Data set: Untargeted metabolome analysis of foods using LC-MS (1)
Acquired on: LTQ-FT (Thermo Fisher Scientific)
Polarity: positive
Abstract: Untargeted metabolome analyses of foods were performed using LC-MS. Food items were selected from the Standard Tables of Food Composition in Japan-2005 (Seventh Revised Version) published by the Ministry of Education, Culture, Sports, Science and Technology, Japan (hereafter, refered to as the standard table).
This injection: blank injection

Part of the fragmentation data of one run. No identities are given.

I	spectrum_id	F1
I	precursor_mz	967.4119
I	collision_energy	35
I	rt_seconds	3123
836.900 ... 100

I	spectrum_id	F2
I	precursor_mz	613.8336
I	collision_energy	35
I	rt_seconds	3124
211.837 ... 74, 523.941 ... 100
593.708 ... 58

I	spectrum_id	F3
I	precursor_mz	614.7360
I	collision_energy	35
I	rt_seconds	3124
428.376 ... 68, 444.970 ... 36
505.973 ... 39, 596.118 ... 64
597.861 ... 100

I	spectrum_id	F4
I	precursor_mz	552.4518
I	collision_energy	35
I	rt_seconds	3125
303.385 ... 100, 439.970 ... 24

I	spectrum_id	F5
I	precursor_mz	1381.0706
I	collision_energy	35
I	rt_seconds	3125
1011.976 ... 100

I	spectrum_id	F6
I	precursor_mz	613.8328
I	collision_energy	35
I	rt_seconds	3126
288.194 ... 100, 418.898 ... 89

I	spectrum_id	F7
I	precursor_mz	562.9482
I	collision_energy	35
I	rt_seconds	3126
329.159 ... 24, 341.210 ... 24
401.733 ... 43, 406.155 ... 17
463.551 ... 25, 483.173 ... 97
490.333 ... 41, 494.878 ... 10
501.325 ... 12, 502.152 ... 15
517.039 ... 28, 521.937 ... 30
524.271 ... 25, 527.096 ... 23
544.987 ... 100, 545.653 ... 44
554.394 ... 33

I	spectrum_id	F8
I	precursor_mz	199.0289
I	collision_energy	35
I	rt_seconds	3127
78.889 ... 7, 81.012 ... 7
82.938 ... 12, 92.958 ... 3
94.926 ... 7, 97.099 ... 7
106.991 ... 13, 107.955 ... 10
111.103 ... 14, 114.032 ... 4
117.070 ... 6, 121.078 ... 4
127.833 ... 6, 134.982 ... 4
139.008 ... 5, 157.834 ... 100
163.031 ... 5, 181.974 ... 6

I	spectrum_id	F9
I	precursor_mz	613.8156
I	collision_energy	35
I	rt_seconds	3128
343.052 ... 67, 355.188 ... 64
494.970 ... 100, 541.869 ... 64
595.027 ... 56, 595.873 ... 97

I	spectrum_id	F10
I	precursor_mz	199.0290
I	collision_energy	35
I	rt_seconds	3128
68.937 ... 4, 70.921 ... 2
71.905 ... 4, 81.048 ... 8
85.956 ... 3, 96.036 ... 4
97.031 ... 10, 99.011 ... 3
99.921 ... 3, 107.066 ... 8
111.018 ... 15, 121.113 ... 5
134.934 ... 4, 139.058 ... 8
140.817 ... 3, 157.977 ... 100
163.076 ... 7, 181.045 ... 23

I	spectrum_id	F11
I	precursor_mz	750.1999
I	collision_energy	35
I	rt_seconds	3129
274.969 ... 24, 606.143 ... 17
616.792 ... 10, 668.204 ... 30
670.209 ... 41, 703.849 ... 100
731.694 ... 16, 741.230 ... 36

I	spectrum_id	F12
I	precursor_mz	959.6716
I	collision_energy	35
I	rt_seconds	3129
778.125 ... 100, 942.036 ... 43

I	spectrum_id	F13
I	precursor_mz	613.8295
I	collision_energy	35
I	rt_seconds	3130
379.387 ... 37, 546.555 ... 23
567.267 ... 13, 569.011 ... 69
572.461 ... 9, 577.230 ... 90
596.339 ... 100

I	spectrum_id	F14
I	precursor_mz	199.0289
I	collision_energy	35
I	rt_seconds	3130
71.912 ... 6, 73.899 ... 4
82.095 ... 6, 82.923 ... 21
93.117 ... 4, 96.883 ... 32
106.887 ... 11, 107.975 ... 6
108.996 ... 10, 110.997 ... 16
121.925 ... 4, 128.031 ... 4
142.083 ... 7, 142.999 ... 5
157.938 ... 100, 163.047 ... 10
178.152 ... 5, 181.000 ... 38

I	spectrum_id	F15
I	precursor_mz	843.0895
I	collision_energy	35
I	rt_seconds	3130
670.962 ... 23, 756.662 ... 22
796.599 ... 32, 815.536 ... 62
825.534 ... 100

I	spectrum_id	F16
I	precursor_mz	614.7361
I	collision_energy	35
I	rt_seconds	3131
465.361 ... 35, 525.449 ... 56
542.356 ... 100, 579.563 ... 54
596.639 ... 82, 598.111 ... 56

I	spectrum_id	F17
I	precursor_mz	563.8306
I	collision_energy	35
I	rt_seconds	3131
291.323 ... 46, 352.288 ... 81
505.033 ... 48, 528.096 ... 79
545.414 ... 100

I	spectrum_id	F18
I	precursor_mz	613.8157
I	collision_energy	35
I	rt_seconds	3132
308.019 ... 24, 365.359 ... 21
441.214 ... 24, 502.799 ... 45
504.391 ... 20, 529.442 ... 47
568.179 ... 100, 577.887 ... 42
581.115 ... 94, 594.952 ... 88
604.958 ... 20

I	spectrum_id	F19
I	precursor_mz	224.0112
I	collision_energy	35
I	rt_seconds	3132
182.949 ... 100, 200.892 ... 3
207.213 ... 26

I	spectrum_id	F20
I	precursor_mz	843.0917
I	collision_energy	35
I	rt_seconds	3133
600.752 ... 100, 641.660 ... 22
815.716 ... 39

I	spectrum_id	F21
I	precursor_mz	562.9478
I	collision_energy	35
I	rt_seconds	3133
370.292 ... 81, 380.869 ... 48
435.239 ... 47, 451.438 ... 33
461.096 ... 72, 527.123 ... 23
531.711 ... 100, 539.556 ... 23
543.460 ... 66, 544.280 ... 79
544.894 ... 53

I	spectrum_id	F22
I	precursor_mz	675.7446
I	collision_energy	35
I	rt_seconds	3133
298.822 ... 10, 427.330 ... 15
598.717 ... 94, 607.584 ... 17
622.157 ... 25, 640.177 ... 14
656.411 ... 80, 657.708 ... 66
666.998 ... 100

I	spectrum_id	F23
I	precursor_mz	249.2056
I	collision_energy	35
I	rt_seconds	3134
116.900 ... 6, 172.968 ... 100
175.065 ... 4, 193.152 ... 4
247.023 ... 2

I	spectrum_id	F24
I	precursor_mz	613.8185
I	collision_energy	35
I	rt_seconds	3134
379.466 ... 89, 560.464 ... 42
604.797 ... 100

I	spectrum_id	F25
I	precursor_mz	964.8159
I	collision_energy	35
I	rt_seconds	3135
337.120 ... 100, 858.986 ... 37
918.318 ... 73, 946.977 ... 49
952.337 ... 35, 962.712 ... 100

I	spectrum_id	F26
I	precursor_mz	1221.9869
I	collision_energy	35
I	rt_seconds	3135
376.232 ... 11, 423.201 ... 8
541.117 ... 2, 778.177 ... 6
778.995 ... 8, 787.579 ... 4
799.284 ... 13, 866.161 ... 6
878.095 ... 35, 879.319 ... 31
971.366 ... 5, 978.011 ... 42
979.098 ... 5, 989.923 ... 71
991.127 ... 26, 1090.173 ... 100
1091.160 ... 33

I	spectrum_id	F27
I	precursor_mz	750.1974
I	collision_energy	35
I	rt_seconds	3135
402.168 ... 9, 544.118 ... 19
655.037 ... 28, 692.112 ... 24
694.650 ... 10, 728.388 ... 17
736.618 ... 100

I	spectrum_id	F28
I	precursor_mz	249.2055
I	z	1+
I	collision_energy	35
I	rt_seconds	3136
114.867 ... 33, 172.943 ... 100
175.126 ... 3, 192.852 ... 2
202.830 ... 2, 208.861 ... 3
213.065 ... 5, 230.828 ... 4

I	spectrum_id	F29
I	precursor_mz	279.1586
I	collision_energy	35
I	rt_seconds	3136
104.899 ... 2, 145.190 ... 3
149.000 ... 25, 167.071 ... 21
182.984 ... 3, 191.109 ... 5
195.141 ... 6, 204.800 ... 100
207.248 ... 3, 223.088 ... 5
235.160 ... 5, 237.143 ... 2
243.099 ... 14, 261.258 ... 22
262.197 ... 3

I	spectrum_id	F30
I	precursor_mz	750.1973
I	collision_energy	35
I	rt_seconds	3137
257.277 ... 25, 504.563 ... 53
569.858 ... 27, 598.940 ... 27
668.738 ... 24, 704.513 ... 52
731.583 ... 100, 733.541 ... 18

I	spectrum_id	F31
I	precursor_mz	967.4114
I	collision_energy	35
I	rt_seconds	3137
379.831 ... 33, 873.734 ... 13
883.312 ... 75, 929.068 ... 100
931.929 ... 41, 946.992 ... 18
958.988 ... 36

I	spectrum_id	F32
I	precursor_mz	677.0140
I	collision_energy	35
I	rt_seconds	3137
337.039 ... 8, 414.137 ... 25
632.934 ... 36, 637.116 ... 28
658.352 ... 56, 659.136 ... 43
659.909 ... 100

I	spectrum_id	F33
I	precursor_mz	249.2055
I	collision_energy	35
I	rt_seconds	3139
114.904 ... 39, 116.881 ... 8
173.044 ... 100, 174.840 ... 12
191.210 ... 9, 193.094 ... 3
230.192 ... 3, 231.099 ... 3
232.179 ... 2

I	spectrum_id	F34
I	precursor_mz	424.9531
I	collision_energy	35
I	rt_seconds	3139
183.205 ... 8, 201.258 ... 6
252.967 ... 7, 305.295 ... 11
305.936 ... 12, 309.198 ... 12
313.318 ... 17, 339.406 ... 25
353.031 ... 6, 363.188 ... 9
365.135 ... 14, 367.159 ... 15
378.079 ... 12, 387.916 ... 7
393.316 ... 5, 401.184 ... 24
406.167 ... 90, 407.263 ... 100

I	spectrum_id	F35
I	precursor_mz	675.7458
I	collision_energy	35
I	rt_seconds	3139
387.247 ... 54, 501.354 ... 36
531.161 ... 74, 580.953 ... 62
583.076 ... 100, 600.619 ... 47
625.700 ... 34, 638.683 ... 61
642.448 ... 39, 657.402 ... 47

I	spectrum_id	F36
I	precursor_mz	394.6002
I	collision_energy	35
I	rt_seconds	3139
238.225 ... 14, 251.140 ... 23
271.226 ... 54, 280.103 ... 34
281.048 ... 23, 295.155 ... 16
307.322 ... 48, 320.179 ... 18
326.885 ... 38, 341.305 ... 32
350.971 ... 25, 352.071 ... 15
358.769 ... 28, 359.419 ... 33
362.354 ... 100, 375.262 ... 27
376.448 ... 71, 377.404 ... 89

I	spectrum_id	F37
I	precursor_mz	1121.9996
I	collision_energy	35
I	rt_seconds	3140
553.891 ... 8, 588.021 ... 6
611.209 ... 6, 678.242 ... 11
766.110 ... 13, 777.720 ... 10
778.922 ... 20, 790.314 ... 14
877.956 ... 31, 890.216 ... 30
898.736 ... 8, 927.380 ... 9
973.363 ... 6, 990.066 ... 100
991.039 ... 14, 1062.403 ... 19
1090.752 ... 7, 1104.071 ... 20

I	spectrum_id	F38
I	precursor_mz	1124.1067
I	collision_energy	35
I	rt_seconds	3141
881.151 ... 51, 992.114 ... 100
1002.821 ... 30, 1105.978 ... 49

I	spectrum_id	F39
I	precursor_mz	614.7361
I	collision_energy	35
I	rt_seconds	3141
279.059 ... 36, 395.106 ... 28
442.047 ... 30, 466.194 ... 10
472.238 ... 10, 506.027 ... 43
520.908 ... 22, 524.357 ... 24
525.624 ... 28, 547.134 ... 16
550.804 ... 19, 555.044 ... 16
570.235 ... 22, 572.936 ... 19
596.264 ... 62, 597.404 ... 100
598.131 ... 18, 605.939 ... 49

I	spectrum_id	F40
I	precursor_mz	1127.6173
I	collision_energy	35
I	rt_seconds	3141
742.922 ... 66, 779.498 ... 100
795.301 ... 70, 976.708 ... 64
1083.347 ... 69

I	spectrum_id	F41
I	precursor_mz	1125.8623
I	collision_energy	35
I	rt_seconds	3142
880.978 ... 100, 994.213 ... 37

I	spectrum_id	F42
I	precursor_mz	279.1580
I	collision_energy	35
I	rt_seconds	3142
111.135 ... 5, 149.069 ... 6
166.926 ... 23, 185.059 ... 4
191.209 ... 11, 196.945 ... 6
203.176 ... 2, 204.839 ... 100
235.207 ... 8, 237.023 ... 9
251.299 ... 14, 261.182 ... 7
273.032 ... 4

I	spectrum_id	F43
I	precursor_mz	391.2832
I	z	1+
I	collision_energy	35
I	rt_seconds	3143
149.007 ... 100, 149.973 ... 49
166.805 ... 24, 190.858 ... 4
261.788 ... 23, 279.234 ... 25
279.925 ... 76, 289.164 ... 20
309.368 ... 12, 325.395 ... 5
338.695 ... 7, 342.922 ... 32
346.076 ... 33, 347.067 ... 23
348.855 ... 9, 357.009 ... 47
361.183 ... 28, 374.676 ... 38

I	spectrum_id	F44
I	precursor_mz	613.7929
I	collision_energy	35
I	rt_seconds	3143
256.805 ... 16, 325.087 ... 15
327.217 ... 39, 356.658 ... 18
396.767 ... 18, 441.288 ... 9
454.123 ... 18, 473.759 ... 8
531.316 ... 24, 548.671 ... 30
552.438 ... 22, 593.447 ... 9
595.369 ... 100, 596.012 ... 24
597.875 ... 11

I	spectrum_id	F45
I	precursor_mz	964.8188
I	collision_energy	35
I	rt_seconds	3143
556.825 ... 100, 848.319 ... 39
909.381 ... 34, 934.553 ... 87

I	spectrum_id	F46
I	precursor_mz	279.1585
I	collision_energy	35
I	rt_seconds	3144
148.847 ... 16, 166.868 ... 7
204.767 ... 100, 233.068 ... 7
237.883 ... 5, 251.175 ... 5
261.132 ... 15

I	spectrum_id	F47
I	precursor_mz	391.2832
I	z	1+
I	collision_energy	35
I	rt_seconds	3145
136.913 ... 7, 149.003 ... 100
149.930 ... 80, 150.954 ... 6
166.854 ... 35, 201.099 ... 27
227.081 ... 18, 260.027 ... 42
279.145 ... 9, 279.964 ... 51
325.116 ... 13, 374.184 ... 50
375.295 ... 14

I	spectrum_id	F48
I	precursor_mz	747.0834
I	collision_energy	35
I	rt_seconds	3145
235.224 ... 30, 525.363 ... 100
634.574 ... 39, 642.616 ... 19
701.783 ... 23, 726.516 ... 33
728.744 ... 21, 730.176 ... 34

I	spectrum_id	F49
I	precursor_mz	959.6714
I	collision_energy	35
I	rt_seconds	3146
941.219 ... 100

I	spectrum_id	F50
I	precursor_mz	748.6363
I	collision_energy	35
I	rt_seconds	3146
348.210 ... 83, 533.752 ... 92
547.248 ... 20, 638.380 ... 31
704.959 ... 75, 729.927 ... 100
730.959 ... 28

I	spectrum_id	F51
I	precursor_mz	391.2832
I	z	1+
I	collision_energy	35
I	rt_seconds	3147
135.837 ... 7, 148.917 ... 100
150.017 ... 31, 167.907 ... 29
202.049 ... 6, 210.943 ... 9
214.986 ... 25, 260.744 ... 18
279.143 ... 19, 279.988 ... 39
287.244 ... 5, 307.041 ... 4
328.785 ... 10, 343.071 ... 28
354.755 ... 6, 356.871 ... 4
374.338 ... 32, 375.242 ... 16

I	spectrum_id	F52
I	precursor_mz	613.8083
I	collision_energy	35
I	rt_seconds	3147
455.530 ... 19, 550.447 ... 16
568.681 ... 40, 573.864 ... 17
593.349 ... 37, 596.013 ... 100
596.834 ... 22

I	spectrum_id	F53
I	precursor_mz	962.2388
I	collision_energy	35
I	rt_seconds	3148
599.390 ... 21, 907.486 ... 11
944.203 ... 100

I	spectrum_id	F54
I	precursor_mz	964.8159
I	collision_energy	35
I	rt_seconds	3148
300.300 ... 23, 464.648 ... 45
947.467 ... 100

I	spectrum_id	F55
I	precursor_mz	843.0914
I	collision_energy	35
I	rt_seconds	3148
613.253 ... 90, 655.718 ... 42
717.872 ... 100, 824.736 ... 31
833.595 ... 24

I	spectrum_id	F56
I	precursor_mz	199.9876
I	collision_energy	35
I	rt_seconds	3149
158.886 ... 100, 182.042 ... 3

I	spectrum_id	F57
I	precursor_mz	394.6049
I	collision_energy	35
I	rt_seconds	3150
130.858 ... 11, 155.020 ... 10
267.060 ... 21, 271.088 ... 13
300.190 ... 13, 312.954 ... 14
316.973 ... 9, 328.047 ... 18
344.415 ... 14, 349.276 ... 17
350.290 ... 19, 351.748 ... 19
358.071 ... 30, 359.214 ... 20
360.329 ... 10, 375.310 ... 8
376.235 ... 100, 377.142 ... 43

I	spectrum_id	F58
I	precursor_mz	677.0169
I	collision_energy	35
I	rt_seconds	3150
569.477 ... 100, 613.310 ... 18
620.800 ... 11, 630.944 ... 31
658.818 ... 13, 659.882 ... 43

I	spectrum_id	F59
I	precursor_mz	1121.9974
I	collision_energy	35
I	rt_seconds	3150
455.187 ... 9, 646.322 ... 7
666.811 ... 5, 685.141 ... 6
778.460 ... 9, 779.360 ... 10
789.940 ... 19, 866.167 ... 19
878.028 ... 27, 879.429 ... 17
890.104 ... 70, 990.174 ... 100
991.089 ... 10, 1011.213 ... 17
1083.676 ... 5, 1094.728 ... 11

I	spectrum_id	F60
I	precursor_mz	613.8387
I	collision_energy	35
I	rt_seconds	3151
211.442 ... 69, 540.810 ... 54
565.638 ... 70, 604.106 ... 100
